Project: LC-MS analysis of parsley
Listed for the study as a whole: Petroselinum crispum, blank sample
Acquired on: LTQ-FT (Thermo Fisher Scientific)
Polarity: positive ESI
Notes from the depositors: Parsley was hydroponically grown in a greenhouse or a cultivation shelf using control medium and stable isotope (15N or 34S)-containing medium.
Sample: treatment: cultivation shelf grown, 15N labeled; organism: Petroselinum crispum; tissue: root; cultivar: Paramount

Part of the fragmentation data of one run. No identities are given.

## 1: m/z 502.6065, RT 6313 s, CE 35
237.2401; 132 / 374.7092; 146 / 395.2589; 233 / 415.0108; 231 / 431.1429; 121 /
442.5440; 116 / 443.7277; 136 / 453.8578; 96 / 456.0446; 202 / 457.0332; 225 /
458.0274; 161 / 459.2419; 303 / 460.3286; 285 / 460.9891; 604 / 461.8814; 497 /
466.0791; 294 / 466.9468; 141 / 470.8122; 129 / 473.7300; 286 / 475.1082; 499 /
476.2275; 131 / 479.7718; 258 / 483.4440; 377 / 484.2585; 697 / 485.2056; 1000 /
486.1018; 660 / 487.1714; 476 / 491.0528; 128

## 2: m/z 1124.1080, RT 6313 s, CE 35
535.3091; 23 / 709.9873; 50 / 769.6180; 46 / 779.1931; 72 / 819.5455; 45 /
862.6210; 39 / 864.1791; 33 / 878.5156; 52 / 891.3091; 157 / 947.7390; 44 /
976.6824; 31 / 990.1893; 21 / 991.2268; 374 / 992.3630; 125 / 995.3196; 36 /
1017.3497; 68 / 1020.2317; 101 / 1022.8920; 20 / 1037.9928; 36 / 1065.7522; 1000 /
1066.9595; 326 / 1082.0754; 36 / 1088.5432; 60 / 1105.9545; 342

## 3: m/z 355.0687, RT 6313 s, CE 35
267.0414; 1000 / 269.0745; 20 / 284.9929; 197 / 311.1955; 28 / 313.9288; 165 /
319.0538; 23 / 331.7308; 35 / 336.9184; 127 / 339.0462; 68

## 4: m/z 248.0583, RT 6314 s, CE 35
203.8555; 21 / 204.9304; 27 / 206.9963; 1000 / 208.9683; 59 / 224.9069; 232 /
229.8570; 76

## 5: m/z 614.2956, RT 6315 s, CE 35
479.2842; 131 / 483.9657; 108 / 485.0502; 90 / 486.1625; 136 / 486.8067; 158 /
488.3286; 144 / 513.8895; 203 / 521.1500; 148 / 523.9332; 136 / 525.9860; 245 /
526.8836; 163 / 542.6291; 134 / 543.7501; 100 / 555.9385; 120 / 567.6601; 203 /
569.8848; 412 / 571.9998; 150 / 572.8696; 849 / 573.7401; 127 / 578.2282; 238 /
583.0445; 97 / 585.7217; 260 / 591.0329; 135 / 593.3884; 261 / 595.6689; 1000 /
596.7883; 583 / 599.0006; 313 / 600.8183; 131

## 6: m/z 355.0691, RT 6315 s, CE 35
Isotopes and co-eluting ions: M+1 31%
267.0177; 1000 / 285.0169; 213 / 313.9882; 105 / 326.0356; 26 / 326.7580; 45 /
331.8816; 24 / 336.9347; 99 / 337.9765; 31 / 339.0592; 74

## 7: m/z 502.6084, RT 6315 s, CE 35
236.9869; 125 / 263.0121; 96 / 356.3694; 106 / 395.2548; 279 / 413.3975; 108 /
414.0793; 109 / 430.0580; 164 / 442.1083; 94 / 443.1263; 146 / 455.9647; 121 /
457.0404; 266 / 457.9442; 158 / 459.1367; 453 / 460.3096; 307 / 461.2906; 467 /
461.9299; 495 / 466.0319; 160 / 466.8881; 183 / 474.1492; 277 / 475.2794; 460 /
478.8703; 127 / 479.8445; 211 / 482.2575; 161 / 484.1287; 1000 / 485.1151; 933 /
486.0349; 350 / 486.9688; 546 / 488.0910; 129

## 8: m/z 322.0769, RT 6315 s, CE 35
176.9944; 22 / 210.9894; 38 / 223.2448; 24 / 251.0564; 28 / 252.0122; 22 /
260.1477; 23 / 263.9018; 32 / 264.9225; 39 / 276.0657; 89 / 277.8531; 113 /
278.8576; 156 / 280.1892; 67 / 280.9731; 712 / 281.8878; 77 / 284.2560; 32 /
286.1977; 47 / 286.9548; 29 / 290.0773; 58 / 291.9210; 62 / 293.1307; 57 /
294.0094; 95 / 294.9567; 41 / 297.0399; 27 / 298.9350; 225 / 303.8842; 1000 /
304.9341; 163 / 305.8598; 25 / 307.1415; 107

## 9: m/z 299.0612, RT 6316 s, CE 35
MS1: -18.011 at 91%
87.9710; 42 / 187.2183; 32 / 211.0803; 42 / 215.2056; 32 / 217.0608; 28 /
226.0030; 32 / 229.1141; 39 / 239.2664; 51 / 240.2201; 36 / 242.8223; 28 /
252.0309; 39 / 252.9914; 59 / 254.8669; 156 / 255.9626; 90 / 257.0134; 85 /
257.9354; 352 / 258.8932; 77 / 262.8044; 57 / 267.0999; 50 / 267.8676; 31 /
268.9831; 55 / 270.1032; 115 / 271.0978; 129 / 275.9196; 102 / 280.2852; 145 /
280.9960; 1000 / 281.9553; 208 / 283.0963; 310

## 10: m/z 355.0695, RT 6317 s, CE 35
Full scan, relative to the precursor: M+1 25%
267.0309; 1000 / 269.0180; 21 / 284.9983; 203 / 313.2767; 22 / 313.9792; 104 /
325.9023; 21 / 336.8283; 137 / 337.8312; 41 / 339.0754; 94

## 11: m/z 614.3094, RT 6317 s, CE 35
255.2480; 87 / 452.3265; 129 / 458.5553; 94 / 491.7949; 81 / 496.3359; 80 /
520.8705; 90 / 525.7084; 162 / 527.0974; 103 / 539.7341; 82 / 540.4399; 80 /
548.8217; 113 / 549.7704; 80 / 552.3629; 180 / 554.0547; 116 / 555.1824; 91 /
559.5428; 81 / 568.1388; 319 / 569.4567; 163 / 570.3168; 151 / 572.8046; 336 /
577.5118; 274 / 578.3475; 79 / 586.5474; 95 / 590.9822; 130 / 593.0080; 89 /
595.6873; 1000 / 596.6255; 453 / 603.0922; 137

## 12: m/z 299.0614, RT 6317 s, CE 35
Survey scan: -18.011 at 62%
88.0551; 24 / 239.0865; 23 / 241.1873; 72 / 253.1195; 56 / 254.0378; 37 /
254.9981; 103 / 256.0123; 29 / 256.9941; 43 / 257.8804; 222 / 258.9489; 44 /
262.1309; 39 / 263.0002; 32 / 269.1250; 56 / 270.0587; 35 / 271.1544; 79 /
275.8456; 34 / 280.8741; 1000 / 282.0396; 96 / 283.1050; 270
